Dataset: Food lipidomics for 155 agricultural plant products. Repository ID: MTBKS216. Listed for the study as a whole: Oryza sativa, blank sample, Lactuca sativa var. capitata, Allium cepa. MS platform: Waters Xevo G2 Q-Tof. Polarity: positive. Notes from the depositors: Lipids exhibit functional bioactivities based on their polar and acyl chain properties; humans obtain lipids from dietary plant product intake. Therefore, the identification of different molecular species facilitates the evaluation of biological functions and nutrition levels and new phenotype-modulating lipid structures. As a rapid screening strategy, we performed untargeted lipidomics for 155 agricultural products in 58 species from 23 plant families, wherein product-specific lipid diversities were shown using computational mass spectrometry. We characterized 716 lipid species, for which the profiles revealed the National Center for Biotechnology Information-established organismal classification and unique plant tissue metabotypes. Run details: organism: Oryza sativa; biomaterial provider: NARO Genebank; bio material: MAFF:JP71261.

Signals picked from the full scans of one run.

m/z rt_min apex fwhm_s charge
237.1844 3.07 6.3e2 4 -
197.1166 3.07 1.3e3 6 -
185.1183 3.07 1.0e3 14 -
384.3447 3.07 9.0e2 4 -
211.0938 3.07 8.0e2 4 -
119.0876 3.07 7.0e2 6 -
179.1059 3.07 6.2e2 5 -
401.3384 3.07 6.2e2 2 -
225.1489 3.08 7.4e2 6 -
237.1481 3.08 6.9e2 5 -
156.1155 3.08 6.3e2 2 -
171.0989 3.09 1.3e3 4 -
241.1075 3.09 7.4e2 9 -
185.0826 3.09 7.2e2 8 -
288.1811 3.09 6.8e2 4 -
139.0413 3.09 6.6e2 8 -
229.1452 3.10 9.9e2 12 -
262.1609 3.10 9.2e2 5 -
188.9547 3.10 9.0e2 4 -
285.1678 3.10 6.0e2 4 -
310.3087 3.11 1.6e3 3 -
260.1461 3.11 1.1e3 9 -
257.1406 3.11 6.5e2 8 -
255.1583 3.12 1.1e3 9 -
129.1043 3.12 9.5e2 21 -
227.2034 3.12 7.0e2 4 -
157.0839 3.13 7.2e2 4 -
391.2360 3.13 1.6e3 4 -
338.3429 3.13 9.0e2 4 -
244.1550 3.13 7.8e2 7 -
139.0480 3.14 1.2e3 9 -
231.1242 3.14 7.2e2 5 -
271.1577 3.14 6.1e2 3 -
450.3552 3.15 1.0e3 3 -
181.1232 3.15 7.6e2 8 -
384.3514 3.16 6.7e2 7 -
397.3015 3.17 6.0e2 5 -
209.0838 3.18 8.1e2 4 -
213.1471 3.19 1.7e3 4 -
123.0815 3.19 1.3e3 3 -
